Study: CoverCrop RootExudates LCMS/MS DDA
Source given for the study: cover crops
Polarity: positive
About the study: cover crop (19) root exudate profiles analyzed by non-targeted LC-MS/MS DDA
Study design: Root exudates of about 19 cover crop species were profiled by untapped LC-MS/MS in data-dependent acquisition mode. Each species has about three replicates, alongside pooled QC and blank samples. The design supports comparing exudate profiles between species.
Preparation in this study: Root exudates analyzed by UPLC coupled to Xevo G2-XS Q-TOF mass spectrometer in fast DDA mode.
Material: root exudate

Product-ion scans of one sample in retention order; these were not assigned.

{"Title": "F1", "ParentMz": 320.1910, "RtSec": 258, "peak_list": [[112.118, 656], [148.113, 1368], [149.120, 654], [216.175, 6152], [217.180, 753], [230.191, 10000], [231.198, 3923], [232.208, 1049], [238.145, 757], [274.218, 2001]]}

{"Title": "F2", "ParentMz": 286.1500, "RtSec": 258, "peak_list": [[118.066, 2659], [144.081, 2214], [204.103, 10000], [205.103, 1261]]}

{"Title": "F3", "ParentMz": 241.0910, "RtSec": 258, "peak_list": [[91.055, 10000], [119.050, 5898], [147.046, 5879], [147.081, 9229], [171.082, 5762], [183.081, 5103], [198.103, 4187], [208.089, 5371], [211.076, 4756], [226.098, 5225]]}

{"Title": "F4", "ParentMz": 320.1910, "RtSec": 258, "peak_list": [[112.113, 721], [134.097, 720], [148.113, 1166], [149.121, 822], [216.175, 6616], [217.178, 663], [230.191, 10000], [231.198, 4187], [232.206, 757], [274.217, 1912]]}

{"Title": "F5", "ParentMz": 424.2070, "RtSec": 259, "peak_list": [[91.055, 2485], [109.032, 385], [112.112, 10000], [127.039, 633], [145.051, 1069], [172.135, 3479], [187.061, 615], [234.097, 473], [280.156, 637], [316.179, 3967]]}

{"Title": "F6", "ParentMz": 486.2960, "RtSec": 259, "peak_list": [[114.092, 3699], [227.177, 502], [228.160, 6226], [229.164, 721], [245.188, 681], [323.236, 540], [341.244, 10000], [342.248, 1752], [355.224, 482], [468.309, 892]]}

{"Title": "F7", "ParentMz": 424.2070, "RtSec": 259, "peak_list": [[90.055, 389], [91.055, 2703], [112.113, 10000], [127.040, 629], [145.050, 625], [172.135, 4136], [187.059, 513], [205.073, 438], [280.153, 425], [316.178, 2712]]}

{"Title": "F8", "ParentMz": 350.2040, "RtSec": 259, "peak_list": [[112.113, 10000], [113.116, 586], [133.102, 601], [163.111, 858], [193.122, 552], [205.122, 941], [215.108, 820], [239.130, 1556], [251.129, 936], [304.228, 688]]}

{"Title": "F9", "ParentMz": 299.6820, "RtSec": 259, "peak_list": [[96.081, 657], [112.112, 605], [114.092, 10000], [141.115, 1321], [148.124, 1381], [157.075, 1512], [182.156, 858], [199.087, 1349], [200.092, 576], [217.070, 757]]}

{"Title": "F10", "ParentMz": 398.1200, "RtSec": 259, "peak_list": [[112.113, 3467], [114.094, 406], [149.024, 3125], [150.027, 389], [189.056, 1160], [207.066, 10000], [208.070, 1051], [265.108, 5537], [266.111, 548]]}

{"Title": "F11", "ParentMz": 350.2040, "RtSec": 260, "peak_list": [[112.112, 10000], [113.115, 359], [163.110, 605], [193.125, 921], [204.176, 405], [205.127, 1062], [215.109, 811], [233.119, 408], [239.129, 728], [251.130, 1681]]}

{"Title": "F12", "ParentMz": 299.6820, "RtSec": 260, "peak_list": [[96.081, 810], [100.109, 727], [112.114, 611], [114.092, 10000], [148.122, 1165], [157.077, 1614], [182.157, 1414], [196.171, 676], [199.088, 1453], [225.160, 854]]}

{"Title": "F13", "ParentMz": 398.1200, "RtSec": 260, "peak_list": [[112.114, 5815], [114.091, 1126], [149.024, 3682], [189.051, 715], [189.060, 607], [207.068, 10000], [208.069, 1266], [265.109, 7344], [266.107, 505], [326.206, 576]]}

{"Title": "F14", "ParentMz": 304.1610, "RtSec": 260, "peak_list": [[161.096, 923], [214.159, 2415], [215.163, 325], [216.175, 10000], [217.178, 1316]]}

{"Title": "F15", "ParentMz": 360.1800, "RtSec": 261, "peak_list": [[112.112, 10000], [113.116, 542], [120.066, 887], [231.104, 691], [241.125, 1255], [259.117, 495], [262.148, 316], [289.163, 4519], [303.142, 1426]]}

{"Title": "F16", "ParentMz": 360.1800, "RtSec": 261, "peak_list": [[112.112, 10000], [113.117, 515], [120.067, 463], [231.102, 839], [241.121, 482], [259.116, 513], [289.162, 3694], [303.143, 964]]}

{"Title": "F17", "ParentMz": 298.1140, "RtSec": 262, "peak_list": [[100.113, 315], [112.113, 312], [114.092, 1022], [141.113, 621], [170.059, 341], [182.154, 621], [198.056, 469], [216.065, 10000], [217.071, 1103]]}

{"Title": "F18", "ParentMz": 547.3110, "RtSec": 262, "peak_list": [[87.041, 315], [87.048, 324], [89.060, 8457], [131.069, 417], [133.086, 10000], [134.090, 801], [177.114, 2085], [226.145, 316], [279.079, 366], [399.157, 331]]}

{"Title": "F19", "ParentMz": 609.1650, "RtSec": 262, "peak_list": [[301.071, 10000], [302.075, 1394], [463.124, 2173], [464.127, 435]]}

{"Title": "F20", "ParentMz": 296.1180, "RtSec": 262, "peak_list": [[112.112, 6895], [112.119, 1405], [114.091, 2698], [125.062, 1359], [132.102, 1815], [169.136, 1516], [192.099, 2949], [197.043, 10000], [214.087, 8628], [215.090, 1406]]}

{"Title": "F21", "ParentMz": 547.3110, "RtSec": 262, "peak_list": [[87.043, 338], [87.050, 558], [89.061, 7880], [131.070, 626], [133.087, 10000], [134.096, 337], [177.111, 1958], [177.122, 585], [226.145, 375], [547.313, 2037]]}

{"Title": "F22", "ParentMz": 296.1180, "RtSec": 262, "peak_list": [[83.087, 1009], [112.113, 8248], [114.093, 3524], [149.026, 1199], [192.097, 1741], [192.110, 1570], [196.080, 2749], [197.045, 10000], [214.087, 6324], [215.090, 1867]]}

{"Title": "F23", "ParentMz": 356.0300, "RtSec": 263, "peak_list": [[100.112, 3257], [112.113, 6089], [114.091, 4697], [148.123, 10000], [182.158, 3760], [196.171, 4331], [204.983, 4585], [210.151, 4661], [213.196, 4287], [214.143, 3784]]}

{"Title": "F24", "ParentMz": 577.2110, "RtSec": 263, "peak_list": [[103.039, 905], [120.081, 5049], [133.086, 1526], [146.061, 1508], [176.072, 4351], [177.114, 476], [221.093, 10000], [222.096, 705], [295.144, 505], [321.125, 934]]}

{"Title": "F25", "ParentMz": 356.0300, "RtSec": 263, "peak_list": [[100.113, 4771], [112.113, 10000], [114.090, 3713], [148.123, 8374], [162.123, 4158], [182.155, 4175], [204.980, 2428], [210.150, 4473], [213.198, 6528], [214.146, 4685]]}

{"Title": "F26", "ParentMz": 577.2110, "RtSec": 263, "peak_list": [[89.059, 1196], [103.039, 2432], [120.082, 4888], [133.085, 2025], [133.094, 1119], [146.059, 1212], [147.064, 795], [176.071, 4146], [221.092, 10000], [222.095, 839]]}

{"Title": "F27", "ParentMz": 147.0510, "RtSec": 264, "peak_list": [[77.039, 2362], [91.055, 5674], [103.054, 606], [107.049, 10000], [117.071, 840], [119.086, 1041], [127.055, 677], [128.063, 1404], [131.050, 4934], [132.057, 5845]]}

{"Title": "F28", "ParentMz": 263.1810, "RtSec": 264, "peak_list": [[111.080, 307], [181.134, 10000], [182.138, 914]]}

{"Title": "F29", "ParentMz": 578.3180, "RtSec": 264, "peak_list": [[89.060, 5278], [103.040, 7803], [131.069, 1687], [133.086, 10000], [133.096, 1923], [175.098, 1598], [177.115, 4619], [207.125, 1694], [235.118, 1711], [490.223, 2101]]}

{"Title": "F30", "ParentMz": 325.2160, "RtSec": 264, "peak_list": [[112.113, 10000], [114.056, 2263], [143.081, 1317], [196.130, 1627], [196.143, 2561], [225.022, 1283], [225.160, 2377], [225.171, 2212], [244.098, 1279], [307.237, 2395]]}

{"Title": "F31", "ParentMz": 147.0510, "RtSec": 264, "peak_list": [[77.039, 1848], [79.055, 509], [91.054, 4824], [103.054, 1001], [107.050, 10000], [115.055, 542], [117.069, 620], [128.063, 1277], [131.049, 4861], [132.057, 4673]]}

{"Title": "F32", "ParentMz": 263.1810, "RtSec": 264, "peak_list": [[111.082, 329], [181.134, 10000], [182.135, 535]]}

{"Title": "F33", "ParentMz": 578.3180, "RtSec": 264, "peak_list": [[89.061, 6310], [103.037, 4736], [103.042, 5858], [112.113, 2270], [133.086, 10000], [133.094, 2823], [147.066, 2538], [177.113, 3704], [284.228, 2625], [561.306, 5320]]}

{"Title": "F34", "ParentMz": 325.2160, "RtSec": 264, "peak_list": [[112.113, 10000], [113.121, 1010], [114.057, 2245], [114.092, 980], [143.084, 1823], [196.135, 5327], [225.022, 1559], [225.163, 3882], [244.104, 1130], [307.238, 3423]]}

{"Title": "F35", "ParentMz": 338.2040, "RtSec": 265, "peak_list": [[107.086, 2462], [112.112, 9604], [113.118, 493], [136.113, 833], [149.097, 5342], [178.124, 1769], [238.143, 674], [260.201, 886], [320.223, 10000], [321.225, 1316]]}

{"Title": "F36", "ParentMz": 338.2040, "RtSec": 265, "peak_list": [[107.086, 2700], [112.112, 7749], [112.119, 1603], [149.097, 7080], [178.121, 1437], [178.131, 732], [238.147, 788], [260.202, 1738], [320.223, 10000], [321.226, 1565]]}

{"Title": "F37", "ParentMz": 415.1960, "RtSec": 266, "peak_list": [[70.065, 1003], [112.076, 7622], [116.071, 452], [129.103, 1160], [175.108, 10000], [176.109, 407], [209.049, 970], [227.060, 3618], [228.062, 367], [241.124, 1455]]}

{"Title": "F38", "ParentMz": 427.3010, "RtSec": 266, "peak_list": [[114.092, 10000], [131.119, 509], [166.124, 957], [184.135, 1049], [209.166, 579], [227.176, 5889], [228.159, 562], [244.202, 1234], [279.208, 1044], [410.301, 458]]}

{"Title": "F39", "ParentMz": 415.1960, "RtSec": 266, "peak_list": [[70.064, 664], [112.076, 9268], [112.114, 912], [129.103, 1628], [147.080, 539], [175.109, 10000], [176.111, 597], [209.050, 790], [227.061, 3267], [241.123, 1185]]}

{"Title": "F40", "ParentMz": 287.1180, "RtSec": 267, "peak_list": [[81.043, 2324], [81.049, 1781], [112.118, 1222], [159.101, 694], [163.124, 667], [205.100, 10000], [206.110, 993], [206.122, 2304], [215.126, 8867], [259.059, 1984]]}

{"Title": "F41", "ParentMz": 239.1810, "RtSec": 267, "peak_list": [[75.054, 539], [83.086, 2537], [91.054, 460], [98.095, 315], [100.113, 6396], [112.112, 10000], [113.113, 498], [157.079, 328], [157.134, 5288], [158.135, 410]]}

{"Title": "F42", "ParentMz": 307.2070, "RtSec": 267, "peak_list": [[81.045, 425], [95.061, 652], [112.113, 602], [125.072, 3491], [143.082, 5210], [177.140, 328], [225.160, 10000], [226.163, 994]]}

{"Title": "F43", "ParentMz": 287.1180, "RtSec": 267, "peak_list": [[81.048, 3054], [112.113, 886], [159.092, 908], [205.099, 9199], [206.040, 923], [206.108, 1570], [206.117, 2998], [215.127, 10000], [216.131, 1260], [259.058, 5059]]}

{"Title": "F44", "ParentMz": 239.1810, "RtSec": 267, "peak_list": [[75.054, 551], [75.060, 574], [79.065, 525], [83.087, 3284], [100.113, 6812], [112.044, 748], [112.112, 10000], [150.095, 543], [157.072, 573], [157.134, 5474]]}

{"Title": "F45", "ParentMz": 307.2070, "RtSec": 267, "peak_list": [[81.045, 362], [95.060, 450], [112.113, 483], [125.071, 3281], [143.082, 4539], [207.149, 341], [225.160, 10000], [226.163, 836]]}

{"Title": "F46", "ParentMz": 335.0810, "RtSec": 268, "peak_list": [[112.112, 9978], [114.094, 8705], [129.054, 10000], [141.122, 4593], [235.127, 2661], [235.155, 2915], [277.068, 7757], [277.078, 3233], [317.217, 1962], [318.242, 2709]]}

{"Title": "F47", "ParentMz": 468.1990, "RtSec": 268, "peak_list": [[108.048, 436], [112.112, 1317], [114.091, 331], [126.056, 4551], [207.065, 1031], [208.134, 2622], [432.202, 6919], [433.208, 1270], [450.213, 10000], [451.214, 1807]]}

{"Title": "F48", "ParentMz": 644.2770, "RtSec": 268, "peak_list": [[112.113, 904], [246.135, 3291], [372.157, 836], [372.172, 1748], [390.178, 3150], [504.209, 1515], [512.250, 10000], [513.254, 2125], [522.219, 7288], [523.225, 1874]]}

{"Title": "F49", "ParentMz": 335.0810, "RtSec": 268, "peak_list": [[112.109, 2744], [112.115, 3390], [114.094, 2549], [129.054, 10000], [235.110, 2161], [235.143, 1964], [235.157, 2541], [253.155, 3828], [277.068, 6694], [317.232, 2094]]}

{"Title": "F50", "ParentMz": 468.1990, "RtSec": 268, "peak_list": [[108.044, 591], [112.112, 753], [126.056, 4753], [207.067, 1456], [208.134, 3293], [350.127, 405], [432.201, 8403], [433.206, 1615], [450.213, 10000], [451.217, 1993]]}

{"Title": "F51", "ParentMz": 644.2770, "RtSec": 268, "peak_list": [[246.129, 1065], [246.139, 2331], [372.167, 3042], [390.177, 2831], [468.188, 745], [504.212, 1466], [512.249, 10000], [513.255, 2216], [522.221, 6137], [523.218, 894]]}

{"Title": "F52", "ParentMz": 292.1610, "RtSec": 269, "peak_list": [[98.098, 3130], [109.065, 2296], [112.113, 5674], [135.045, 2299], [147.081, 3086], [149.097, 5811], [164.108, 3989], [175.077, 10000], [204.176, 3228], [210.162, 4470]]}

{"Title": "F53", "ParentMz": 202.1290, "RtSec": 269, "peak_list": [[158.098, 639], [159.106, 610], [161.122, 655], [174.127, 10000], [186.132, 560], [200.145, 1309]]}

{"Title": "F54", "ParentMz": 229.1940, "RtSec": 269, "peak_list": [[122.061, 604], [135.081, 607], [147.092, 847], [148.079, 496], [212.204, 1101], [214.086, 4597], [215.095, 10000]]}

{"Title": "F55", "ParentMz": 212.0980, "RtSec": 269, "peak_list": [[83.084, 2197], [83.090, 3135], [84.043, 8057], [84.050, 5127], [112.038, 4888], [112.044, 6973], [112.050, 4214], [130.050, 10000], [150.087, 2490], [197.086, 2209]]}

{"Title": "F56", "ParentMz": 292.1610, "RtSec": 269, "peak_list": [[98.098, 2371], [109.067, 4116], [112.112, 6597], [119.086, 2527], [147.082, 2805], [149.097, 4753], [164.107, 3372], [175.076, 10000], [204.176, 2795], [210.161, 5049]]}

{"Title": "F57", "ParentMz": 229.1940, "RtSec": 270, "peak_list": [[122.061, 534], [135.080, 1016], [135.087, 706], [143.069, 409], [147.096, 398], [148.076, 548], [198.092, 312], [202.085, 358], [214.086, 4824], [215.095, 10000]]}

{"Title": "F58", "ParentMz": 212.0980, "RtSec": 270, "peak_list": [[83.092, 5020], [115.055, 5378], [129.074, 3991], [142.078, 10000], [157.067, 4741], [165.073, 6342], [182.102, 6919], [183.101, 3340], [197.072, 3770], [197.080, 3881]]}

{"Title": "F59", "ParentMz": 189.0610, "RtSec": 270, "peak_list": [[107.049, 5938], [115.056, 5376], [128.063, 9370], [131.050, 9414], [132.057, 5503], [133.067, 5825], [145.066, 4856], [146.075, 5029], [160.053, 10000], [174.069, 6250]]}

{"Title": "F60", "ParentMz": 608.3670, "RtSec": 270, "peak_list": [[87.045, 326], [89.060, 4878], [131.071, 696], [133.086, 10000], [175.099, 475], [177.113, 3843], [221.140, 823], [301.071, 501], [591.360, 1552], [608.372, 4434]]}
